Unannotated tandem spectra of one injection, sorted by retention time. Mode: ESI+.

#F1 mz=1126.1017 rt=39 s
(146.0599,7), (188.0703,73), (189.0754,12), (205.0955,100), (206.0982,9), (922.0110,43), (923.0061,17), (1124.1903,5)

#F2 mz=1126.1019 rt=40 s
(188.0690,72), (189.0712,10), (205.0963,100), (206.0963,7), (922.0129,40), (923.0232,3), (1124.1508,5)

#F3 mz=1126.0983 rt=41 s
(146.0634,4), (188.0694,100), (189.0753,13), (203.1395,5), (205.0956,93), (206.1005,18), (922.0110,41), (923.0103,9), (1124.1957,5)

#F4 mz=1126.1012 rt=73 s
(146.0538,13), (188.0694,87), (189.0785,8), (205.0975,100), (206.1012,19), (658.9268,9), (853.5883,11), (922.0067,32), (943.9937,12), (1123.8267,9)

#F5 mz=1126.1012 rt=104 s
(188.0712,70), (205.0969,100), (388.1482,7), (725.4102,7), (876.6283,10), (922.0219,16), (961.5333,8), (1007.4955,8), (1029.5964,8), (1119.2019,8)

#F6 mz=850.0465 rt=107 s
(227.0799,6), (229.1839,7), (345.1120,7), (406.9745,7), (618.9796,8), (708.1371,10), (790.9710,6), (808.0042,100), (808.9992,32), (850.0425,13)

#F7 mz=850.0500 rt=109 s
(188.0673,8), (355.9261,6), (556.9364,7), (591.9315,6), (642.9680,5), (647.9001,5), (807.9968,100), (809.0081,23), (810.0095,7), (850.0527,11)

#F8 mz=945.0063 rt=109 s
(188.0678,67), (205.0934,63), (483.1974,91), (503.2026,60), (574.8419,100), (639.0797,66), (641.4387,68), (708.7429,63), (825.9578,84), (852.0958,61)

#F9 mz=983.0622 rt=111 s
(227.0941,11), (584.7265,7), (634.8892,8), (647.9402,8), (772.3074,8), (809.5261,9), (858.6597,8), (921.9282,13), (922.0095,100), (923.0096,15)

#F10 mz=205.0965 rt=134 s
(91.0546,32), (115.0538,59), (116.0551,15), (117.0553,45), (118.0639,100), (130.0658,37), (132.0853,14), (142.0672,26), (143.0708,82), (144.0780,24)

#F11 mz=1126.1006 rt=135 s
(147.1104,7), (188.0695,28), (203.0493,9), (205.0548,11), (205.0965,100), (206.0968,19), (887.8608,14), (901.1501,7), (922.0246,24), (923.0147,11)

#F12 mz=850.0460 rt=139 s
(263.1415,6), (384.1606,8), (578.0270,6), (644.9855,7), (647.7822,6), (798.7493,8), (808.0001,100), (808.9997,10), (847.1324,6), (850.0399,12)

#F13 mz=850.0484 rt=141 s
(159.0790,6), (175.0354,5), (343.2021,6), (651.1226,5), (726.9932,5), (752.2355,5), (769.1991,5), (808.0085,100), (808.9998,17), (850.0394,13)

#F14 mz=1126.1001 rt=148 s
(146.0641,7), (151.0238,5), (188.0705,61), (189.0709,10), (203.0544,11), (205.0970,100), (206.0995,18), (847.5930,6), (922.0174,23), (943.9913,6)

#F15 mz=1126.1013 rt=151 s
(118.0623,5), (188.0702,76), (189.0740,8), (205.0954,100), (206.0970,14), (518.7712,7), (784.7803,5), (826.7819,5), (922.0115,69), (923.0028,10)

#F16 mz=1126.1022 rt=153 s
(188.0722,64), (189.0722,7), (205.0962,100), (206.1001,17), (438.2370,5), (743.5762,6), (786.3360,5), (922.0085,41), (923.0118,6), (1124.4802,7)

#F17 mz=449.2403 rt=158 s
(120.0798,22), (188.0708,100), (189.0752,24), (190.0706,18), (203.1018,47), (205.0963,30), (216.0986,18), (245.1884,26), (315.1609,18), (434.4839,18)

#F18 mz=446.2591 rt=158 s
(133.0633,18), (146.0599,17), (156.0751,14), (173.1277,17), (188.0700,100), (189.0723,22), (201.1233,35), (203.1012,22), (205.0957,31), (215.1398,22)

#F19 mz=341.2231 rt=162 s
(84.0814,13), (110.0711,100), (111.0724,22), (191.1162,14), (229.1548,17), (231.0965,13), (276.1657,16), (280.1654,19), (319.7178,16), (332.7082,18)

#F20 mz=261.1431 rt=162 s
(85.0100,19), (86.0948,20), (87.0994,12), (104.0546,13), (110.0718,29), (120.0816,100), (129.1053,33), (133.0370,14), (188.0683,14), (198.1117,15)

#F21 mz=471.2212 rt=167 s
(86.0973,13), (129.1011,21), (133.0621,18), (186.0864,26), (212.1018,12), (215.1376,100), (216.1401,20), (229.1269,30), (229.1543,18), (257.1230,16)

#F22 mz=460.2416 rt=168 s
(129.1031,46), (132.1005,46), (173.1274,54), (201.1228,100), (215.1378,46), (217.0880,44), (229.1562,42), (240.1328,39), (243.1357,61), (272.1580,37)

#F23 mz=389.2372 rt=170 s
(86.0976,35), (110.0716,38), (129.1014,100), (136.0730,43), (143.1146,44), (195.0765,43), (229.1556,38), (231.0963,59), (243.1334,36), (341.2176,33)

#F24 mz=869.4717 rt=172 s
(157.1004,17), (283.1276,13), (396.2293,15), (469.2357,13), (491.2639,13), (497.2333,14), (501.5978,13), (628.3219,18), (739.3483,14), (869.4749,100)

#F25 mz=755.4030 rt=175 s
(230.1110,100), (273.1543,37), (343.1964,47), (398.2410,27), (413.2143,33), (438.2361,42), (498.3027,23), (526.2984,55), (527.3041,22), (755.3950,28)

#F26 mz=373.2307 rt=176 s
(84.0816,18), (110.0715,18), (129.1025,100), (173.1273,19), (197.1298,22), (201.1225,33), (215.1388,29), (240.1320,24), (260.1956,24), (371.2315,22)

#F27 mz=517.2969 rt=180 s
(129.1026,54), (201.1211,96), (229.1174,64), (229.1545,72), (243.1331,84), (253.0903,56), (269.1233,89), (287.1349,100), (368.1949,71), (386.2023,56)

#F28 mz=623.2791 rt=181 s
(120.0823,18), (129.1036,26), (172.0692,18), (187.1087,23), (197.1275,17), (201.1246,21), (203.1027,100), (231.0966,19), (244.0918,16), (258.1078,16)

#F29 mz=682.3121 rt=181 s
(116.0714,18), (185.0910,19), (229.1530,30), (277.1154,19), (455.2615,21), (535.2276,19), (643.9507,17), (679.3425,18), (680.4028,19), (682.3135,100)

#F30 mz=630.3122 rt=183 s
(203.1045,93), (229.1527,69), (372.1861,47), (415.2131,33), (430.1696,36), (497.2321,65), (515.2523,34), (627.3531,40), (628.3365,81), (630.3117,100)

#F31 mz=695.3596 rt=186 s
(253.1189,11), (321.1527,15), (373.2061,85), (374.2103,18), (407.1930,19), (453.2342,21), (481.2109,21), (692.3416,8), (693.3472,25), (695.3586,100)

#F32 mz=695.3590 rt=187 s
(215.1368,27), (253.1167,9), (373.2066,19), (407.1936,17), (481.2100,33), (482.2123,13), (515.2329,10), (692.3492,14), (693.3386,23), (695.3583,100)

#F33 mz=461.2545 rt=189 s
(120.0812,42), (132.1010,31), (187.1455,30), (201.1221,62), (215.1387,65), (229.1170,44), (233.1481,29), (263.1407,50), (458.3069,100), (459.3100,38)

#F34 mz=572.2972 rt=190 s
(129.1027,18), (187.1063,37), (201.1254,23), (203.1006,18), (215.1373,19), (229.1534,100), (230.1574,16), (245.0828,15), (274.1416,18), (387.2205,22)

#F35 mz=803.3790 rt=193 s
(415.2531,84), (472.2736,33), (555.2028,37), (559.3089,43), (573.2134,40), (640.2922,31), (668.2878,100), (669.2915,42), (686.2983,70), (803.3803,95)

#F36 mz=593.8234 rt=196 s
(129.1021,43), (215.1370,42), (229.1165,100), (230.1134,42), (247.1260,37), (258.1067,38), (535.2861,58), (591.3275,47), (592.3157,34), (593.8231,85)

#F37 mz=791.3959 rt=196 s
(173.0894,10), (251.1054,9), (286.1760,28), (357.2164,14), (399.1689,11), (435.1893,100), (436.1924,22), (437.1917,8), (506.2245,13), (791.3933,24)

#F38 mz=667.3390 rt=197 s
(129.1022,9), (136.0746,9), (213.0858,11), (229.1523,14), (230.1128,100), (231.1138,15), (279.1338,9), (297.1534,24), (298.1556,9), (325.1491,24)

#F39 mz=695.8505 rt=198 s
(216.0968,19), (244.0923,66), (357.1746,49), (358.1768,15), (514.2607,28), (596.3039,21), (613.3293,26), (674.3439,26), (674.8539,18), (695.8510,100)

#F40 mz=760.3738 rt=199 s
(229.1178,15), (256.1281,22), (259.1392,19), (273.1553,100), (274.1577,19), (372.2245,37), (386.2389,16), (415.2538,16), (485.3086,22), (760.3708,48)

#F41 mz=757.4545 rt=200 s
(229.1186,23), (256.1316,12), (259.1395,24), (273.1547,100), (372.2228,46), (386.2373,14), (415.2555,16), (485.3069,22), (743.3461,14), (757.4468,17)

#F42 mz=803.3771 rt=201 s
(415.2529,97), (424.2177,35), (472.2735,42), (555.2012,51), (559.3065,41), (573.2151,34), (668.2877,100), (669.2896,32), (686.2970,64), (803.3752,89)

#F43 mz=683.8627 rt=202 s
(129.1040,4), (229.1542,14), (230.1134,5), (369.1761,5), (467.2633,8), (470.2960,14), (674.3703,11), (675.3684,7), (682.3445,7), (683.8636,100)

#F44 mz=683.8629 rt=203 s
(215.1396,22), (229.1510,34), (230.1163,14), (353.2166,13), (368.1920,19), (467.2610,41), (470.2963,61), (471.2984,17), (681.3506,17), (683.8622,100)

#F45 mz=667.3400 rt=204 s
(129.1035,21), (183.1483,16), (227.1001,17), (229.1537,21), (230.1130,100), (231.1138,14), (243.1345,14), (244.1636,15), (297.1552,26), (325.1506,27)

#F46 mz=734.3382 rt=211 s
(129.1009,7), (215.1406,8), (229.1518,9), (244.1272,5), (490.2664,6), (562.3179,5), (730.4111,5), (731.3870,12), (732.3668,18), (734.3350,100)

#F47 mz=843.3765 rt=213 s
(260.1630,9), (360.2089,8), (488.2730,11), (562.3130,9), (839.4374,8), (840.4055,22), (840.4910,11), (841.4038,27), (841.4748,13), (843.3732,100)

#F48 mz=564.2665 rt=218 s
(120.0790,31), (217.0800,24), (217.1294,24), (245.0751,24), (245.1271,29), (296.1964,27), (332.1594,30), (415.2523,27), (520.2788,63), (562.3207,100)

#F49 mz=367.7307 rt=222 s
(86.0970,17), (110.0711,21), (157.1325,29), (166.0599,25), (181.1071,9), (207.1219,16), (209.1034,22), (235.1176,100), (236.1205,10), (306.1540,28)

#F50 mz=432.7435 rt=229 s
(86.0970,25), (120.0815,55), (129.1019,88), (157.0597,35), (159.0921,21), (188.0674,21), (201.1220,37), (216.1221,100), (217.1282,21), (263.1368,59)

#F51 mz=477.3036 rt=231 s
(86.0974,20), (120.0811,34), (173.1279,24), (199.1798,100), (200.1823,21), (201.1209,25), (215.1375,63), (227.1744,69), (284.1235,30), (397.2079,21)

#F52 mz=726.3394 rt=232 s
(185.1640,22), (213.1587,17), (229.1541,17), (316.1120,13), (429.1945,11), (558.2386,10), (723.3690,20), (723.7028,11), (724.3565,19), (726.3388,100)

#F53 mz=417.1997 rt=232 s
(110.0710,88), (120.0798,59), (155.0900,28), (252.1455,46), (263.1372,100), (278.1223,53), (295.1522,36), (389.1548,63), (406.1826,33), (407.1687,51)

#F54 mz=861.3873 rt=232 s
(338.1494,7), (445.2211,7), (517.2775,4), (522.2863,3), (857.4333,3), (858.4368,6), (858.4824,5), (859.4279,15), (859.4878,8), (861.3852,100)

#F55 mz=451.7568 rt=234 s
(120.0801,17), (173.1274,100), (174.1324,13), (201.1221,15), (229.1530,25), (254.1583,17), (279.1686,17), (302.1623,12), (351.6986,19), (401.2257,15)

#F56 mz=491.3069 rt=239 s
(86.0968,57), (102.0540,26), (155.0798,30), (201.1225,34), (203.1387,72), (263.1369,97), (284.1228,100), (383.2748,33), (468.3640,71), (486.2562,26)

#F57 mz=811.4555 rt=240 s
(215.1378,18), (244.0925,27), (252.1312,24), (300.1364,20), (357.1776,20), (567.2783,21), (594.2970,25), (680.3590,41), (809.4587,34), (811.4490,100)

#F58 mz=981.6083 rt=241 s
(843.8708,7), (844.1230,7), (861.1331,8), (861.3873,13), (861.8973,7), (862.1498,5), (872.3745,12), (872.6255,6), (872.8799,7), (981.6088,100)

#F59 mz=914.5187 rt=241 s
(215.1380,8), (473.2367,7), (652.3282,5), (670.3368,12), (754.4399,6), (783.4294,14), (843.3762,5), (911.8806,13), (912.5020,20), (914.5184,100)

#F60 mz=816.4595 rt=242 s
(215.1381,19), (272.1743,11), (297.1594,9), (315.1629,9), (368.2270,11), (428.2462,10), (501.2443,15), (515.2970,15), (614.3277,10), (816.4586,100)

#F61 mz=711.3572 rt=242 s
(177.0858,41), (214.1157,36), (215.1370,47), (258.1078,46), (329.1436,87), (415.2541,45), (442.2311,34), (622.8198,49), (708.3774,37), (711.3517,100)

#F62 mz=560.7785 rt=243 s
(132.1020,26), (215.1389,22), (223.1063,100), (231.1663,31), (251.1013,46), (287.1352,28), (380.1451,96), (398.1659,65), (493.2275,28), (497.2343,37)

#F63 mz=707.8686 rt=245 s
(231.1700,24), (415.2536,100), (562.3214,27), (583.7826,34), (584.2812,25), (592.7819,26), (640.3218,43), (640.8265,35), (649.3293,26), (707.8677,85)

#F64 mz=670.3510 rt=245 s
(120.0803,62), (229.1533,60), (263.1391,86), (276.1187,40), (313.1525,44), (329.1446,63), (667.3401,100), (667.3915,63), (667.8421,58), (668.3413,57)

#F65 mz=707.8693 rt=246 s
(231.1705,27), (413.2390,60), (415.2520,100), (576.3032,35), (583.7812,36), (584.2831,22), (592.7870,23), (640.3233,30), (640.8244,36), (707.8656,60)

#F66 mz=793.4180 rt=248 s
(229.1554,19), (289.1825,15), (505.2278,17), (658.3492,15), (662.3175,18), (776.3811,14), (789.4328,31), (790.4428,36), (791.4390,16), (793.4291,100)

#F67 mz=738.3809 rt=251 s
(120.0801,25), (185.0899,14), (229.1548,19), (276.1320,24), (279.1677,22), (314.1456,13), (332.1585,12), (342.2022,16), (463.2537,100), (464.2587,23)

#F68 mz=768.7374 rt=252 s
(145.0977,17), (173.0914,12), (229.1547,6), (316.1508,6), (429.2344,6), (457.2730,5), (500.2689,7), (765.4048,5), (766.3926,7), (768.7358,100)

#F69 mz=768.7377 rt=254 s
(215.1384,35), (229.1153,41), (229.1508,42), (364.1487,35), (493.1913,85), (500.2655,37), (556.3250,55), (766.3993,39), (766.9034,35), (768.7397,100)

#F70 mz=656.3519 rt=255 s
(86.0955,31), (120.0794,47), (215.1381,36), (229.1174,36), (229.1549,100), (230.0770,41), (377.1395,37), (413.2430,29), (526.3212,43), (549.2919,32)

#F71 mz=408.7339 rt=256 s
(86.0969,59), (159.0911,54), (170.0589,21), (187.0852,23), (227.1539,27), (255.1464,39), (272.1768,100), (273.1779,28), (297.1597,33), (300.1668,27)

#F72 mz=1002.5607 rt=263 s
(373.1849,19), (486.2683,18), (669.3312,17), (687.3434,23), (782.4207,52), (783.4216,23), (800.4304,33), (913.5128,29), (914.5156,19), (1002.5602,100)

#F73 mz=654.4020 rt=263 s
(201.1216,16), (215.1395,11), (229.1186,62), (230.1186,9), (263.1420,10), (342.2016,100), (343.2021,24), (434.2664,18), (434.7620,10), (441.2696,37)

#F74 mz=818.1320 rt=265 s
(120.0803,19), (187.1451,30), (215.1400,29), (217.1218,22), (557.3317,29), (813.6276,28), (815.4195,24), (815.4868,16), (816.4343,31), (818.1351,100)

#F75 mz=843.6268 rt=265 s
(229.1544,8), (279.1682,11), (600.3051,8), (714.3505,7), (759.8940,8), (760.4021,11), (840.4237,12), (840.4839,7), (841.5012,20), (843.6321,100)

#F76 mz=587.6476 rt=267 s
(86.0950,69), (214.1171,80), (215.1415,73), (229.1547,83), (230.0777,45), (276.1358,77), (329.1421,100), (342.2091,45), (397.2084,91), (587.6457,53)

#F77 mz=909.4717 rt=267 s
(159.0932,18), (229.1554,21), (288.1322,18), (344.1811,100), (345.1849,21), (419.2361,18), (538.3057,31), (566.2998,56), (567.3017,21), (909.4745,58)

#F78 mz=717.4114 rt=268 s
(229.1593,39), (358.2179,87), (359.1704,100), (360.2117,38), (471.2962,47), (472.2549,78), (571.3230,92), (572.3365,27), (600.3375,30), (717.4157,98)

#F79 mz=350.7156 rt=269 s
(86.0965,21), (114.0376,12), (118.0840,14), (131.1198,16), (197.1280,14), (201.1239,100), (202.1254,15), (229.1173,62), (242.1471,20), (296.1951,12)

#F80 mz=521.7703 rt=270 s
(104.0518,8), (120.0796,100), (121.0844,12), (215.1229,17), (217.1349,10), (245.1337,15), (263.1366,21), (267.1376,10), (279.1739,12), (417.2565,14)

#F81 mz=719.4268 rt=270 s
(229.1526,100), (230.1577,41), (246.0897,39), (359.1729,78), (440.2834,28), (458.2390,26), (472.2558,95), (571.3281,61), (572.3392,53), (719.4259,35)

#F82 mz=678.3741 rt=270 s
(120.0797,100), (136.0779,72), (159.0924,55), (166.0856,57), (279.1682,54), (280.1595,31), (429.2668,44), (482.7502,33), (675.3018,84), (675.6967,36)

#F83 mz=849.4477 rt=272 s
(187.1087,52), (536.2377,55), (574.2870,38), (575.2833,48), (764.4051,38), (808.0134,100), (845.4675,36), (846.4144,40), (846.4595,49), (847.4611,76)

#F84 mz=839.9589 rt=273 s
(229.1545,23), (412.2156,11), (440.2110,22), (472.2524,10), (539.2863,23), (836.4280,15), (837.4828,10), (837.9376,12), (838.4562,11), (839.9635,100)

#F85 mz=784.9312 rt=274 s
(186.1222,30), (279.1663,53), (313.1872,41), (554.3275,31), (646.3486,30), (702.8850,28), (742.7560,22), (782.4153,39), (783.4151,20), (784.9326,100)

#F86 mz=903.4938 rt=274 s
(441.2679,11), (477.2668,23), (588.3408,24), (643.2622,12), (683.3734,10), (843.3715,9), (843.6259,13), (901.4610,11), (901.5261,9), (903.5007,100)

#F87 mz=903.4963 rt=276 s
(215.1345,28), (342.2017,23), (643.2570,35), (756.3464,25), (757.3357,20), (888.4338,20), (901.4875,21), (901.5344,25), (901.9746,31), (903.4981,100)

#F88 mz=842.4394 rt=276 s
(276.1373,14), (279.1685,6), (389.2136,6), (703.3523,6), (703.8625,9), (760.3931,8), (834.4493,6), (838.4598,7), (840.4507,6), (842.4421,100)

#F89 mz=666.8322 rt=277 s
(120.0780,32), (136.0751,25), (173.1273,100), (201.1206,57), (202.0843,32), (213.0838,60), (259.1021,29), (312.1547,33), (428.2833,37), (443.2478,65)

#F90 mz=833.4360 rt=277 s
(187.1440,14), (215.1380,7), (229.1533,100), (230.1569,10), (342.2422,9), (731.1162,8), (831.4340,11), (831.4974,15), (831.8303,14), (833.4476,18)

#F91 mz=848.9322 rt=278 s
(187.1059,100), (189.1228,30), (300.1924,73), (773.8843,21), (774.1315,55), (774.6199,23), (802.3945,21), (802.6561,19), (808.0030,67), (848.9365,48)

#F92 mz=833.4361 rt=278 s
(120.0820,29), (187.1423,22), (215.1388,19), (229.1554,100), (230.1544,22), (828.4711,19), (831.1215,18), (831.1840,30), (831.4053,21), (833.4265,20)

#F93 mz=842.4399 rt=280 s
(276.1258,25), (293.1157,23), (539.2853,24), (796.8849,17), (838.8914,15), (839.4531,27), (839.8062,18), (839.9457,29), (840.4418,18), (842.4471,100)

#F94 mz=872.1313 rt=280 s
(187.1101,34), (216.0980,56), (229.1532,37), (497.2426,41), (659.4088,59), (697.3505,43), (868.4324,51), (869.5140,52), (869.9926,39), (872.1322,100)

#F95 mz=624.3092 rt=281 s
(120.0813,11), (129.0992,7), (185.1633,34), (186.1705,9), (213.1603,26), (247.1099,100), (248.1139,15), (328.1868,8), (622.0319,7), (624.3002,13)

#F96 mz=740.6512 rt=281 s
(104.0531,57), (136.0759,31), (246.0881,85), (315.1134,35), (333.1244,61), (417.2446,31), (480.1870,41), (564.3116,100), (565.3187,35), (734.3437,44)

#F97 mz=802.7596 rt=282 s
(245.0773,100), (417.7160,77), (418.2148,47), (499.2487,62), (606.3221,48), (655.3579,82), (704.8936,95), (705.3988,59), (786.4170,54), (802.7645,63)

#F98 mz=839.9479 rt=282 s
(276.1195,16), (381.1768,17), (440.2143,85), (494.2562,15), (511.2908,21), (539.2803,100), (540.2851,30), (571.3162,15), (756.9012,18), (839.9488,58)

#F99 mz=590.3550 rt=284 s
(200.1403,26), (201.1239,45), (212.1019,27), (229.1157,100), (325.1861,31), (341.2166,44), (342.2014,76), (441.2722,37), (442.2660,88), (443.2687,26)

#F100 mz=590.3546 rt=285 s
(200.1374,37), (201.1228,33), (228.1336,68), (229.1166,100), (325.1827,43), (341.2165,75), (342.1986,89), (440.2840,47), (441.2680,42), (442.2656,93)

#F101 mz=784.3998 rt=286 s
(166.0863,26), (229.1555,34), (235.1076,22), (273.1632,22), (318.1873,21), (525.2344,31), (616.3398,29), (781.7555,26), (782.5002,39), (784.4052,100)

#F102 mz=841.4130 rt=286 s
(276.1179,25), (347.1577,32), (349.1491,22), (448.2183,20), (703.8589,18), (704.3592,16), (796.8898,34), (797.3940,19), (834.4193,16), (841.4096,100)

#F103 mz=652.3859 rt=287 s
(136.0740,36), (201.1232,57), (215.1350,27), (229.1562,100), (359.1804,36), (372.1554,34), (442.2604,47), (472.2566,37), (485.2389,34), (571.3250,34)

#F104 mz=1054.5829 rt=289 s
(720.1301,6), (833.3855,6), (866.4666,6), (909.9202,6), (922.0052,8), (923.4832,7), (1051.5387,10), (1051.5942,8), (1052.5491,6), (1054.5823,100)

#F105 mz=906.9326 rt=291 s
(246.0954,6), (276.1143,6), (333.1238,6), (579.2563,7), (616.3406,6), (656.3366,4), (677.3063,4), (862.4041,8), (863.8945,6), (906.9321,100)

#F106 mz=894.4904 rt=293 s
(229.1546,100), (230.1555,13), (530.2917,37), (531.2922,16), (747.4027,12), (813.4069,54), (814.4196,15), (885.4848,13), (885.9832,20), (886.4815,30)

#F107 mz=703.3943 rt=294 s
(120.0823,22), (173.0934,12), (184.0755,38), (201.1226,21), (215.1363,15), (229.1530,100), (246.0872,21), (279.1676,16), (284.1185,12), (642.6866,12)

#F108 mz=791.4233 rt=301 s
(86.0974,26), (129.0994,30), (221.1116,30), (229.1525,23), (488.2966,24), (766.1611,25), (786.9302,22), (787.1592,31), (789.7444,33), (791.4150,100)

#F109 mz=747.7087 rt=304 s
(104.0544,20), (120.0818,16), (246.0906,43), (333.1220,37), (660.3573,22), (703.3731,22), (719.5526,17), (719.7057,19), (742.0372,18), (747.7126,100)

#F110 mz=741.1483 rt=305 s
(120.0805,37), (156.1003,16), (237.1199,15), (243.1654,14), (253.1152,26), (415.2333,30), (416.2307,22), (607.3308,15), (739.3632,19), (741.1525,100)

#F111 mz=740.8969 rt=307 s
(86.0964,17), (120.0790,19), (129.1019,44), (136.0755,17), (166.0855,20), (229.1123,23), (229.1576,18), (663.7037,16), (738.6235,25), (740.8981,100)

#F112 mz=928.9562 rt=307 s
(263.1418,7), (417.2403,10), (644.6792,7), (836.4547,9), (878.9677,8), (922.5392,8), (925.7288,9), (926.4851,12), (926.9991,8), (928.9562,100)

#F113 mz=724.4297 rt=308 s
(84.0819,23), (120.0784,18), (121.0849,20), (173.1269,100), (201.1246,66), (235.1031,27), (279.1723,26), (330.1642,47), (421.6795,39), (486.2037,26)

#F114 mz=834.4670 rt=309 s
(322.1421,50), (390.1728,22), (450.2399,100), (519.2251,28), (563.3243,52), (662.3931,31), (663.4039,21), (775.4705,59), (776.4818,19), (834.4737,77)

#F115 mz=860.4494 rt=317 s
(267.1340,81), (381.1749,100), (382.1804,35), (494.2624,60), (670.3618,47), (777.9055,54), (778.4190,47), (851.9422,59), (852.4324,46), (860.4519,50)

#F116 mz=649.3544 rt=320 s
(104.0522,18), (129.1044,17), (172.1170,14), (217.1354,100), (229.1528,61), (230.1578,25), (245.1284,36), (312.1981,16), (644.8553,14), (649.3606,13)

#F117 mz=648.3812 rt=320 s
(104.0540,20), (172.1145,20), (217.1360,96), (229.1527,100), (230.1533,16), (231.0941,23), (245.1303,46), (312.1954,20), (428.2530,15), (598.3583,19)

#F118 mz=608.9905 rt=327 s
(136.0758,100), (171.1087,16), (188.1025,47), (216.0968,39), (253.1196,76), (313.1871,14), (424.7045,13), (463.2008,17), (466.3011,12), (522.7819,13)

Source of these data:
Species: Homo sapiens
Instrument: maXis
Preparation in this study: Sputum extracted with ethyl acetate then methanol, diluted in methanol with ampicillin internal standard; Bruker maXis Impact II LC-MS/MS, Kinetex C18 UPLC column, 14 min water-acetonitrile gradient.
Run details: extract: ethyl acetate and methanol; method: Bruker maXis Impact II, C18 reversed-phase LC-MS/MS; material: sputum; clinical group: cystic fibrosis
Data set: Longitudinal CF Sputum Samples
Tags: Cystic Fibrosis
Repository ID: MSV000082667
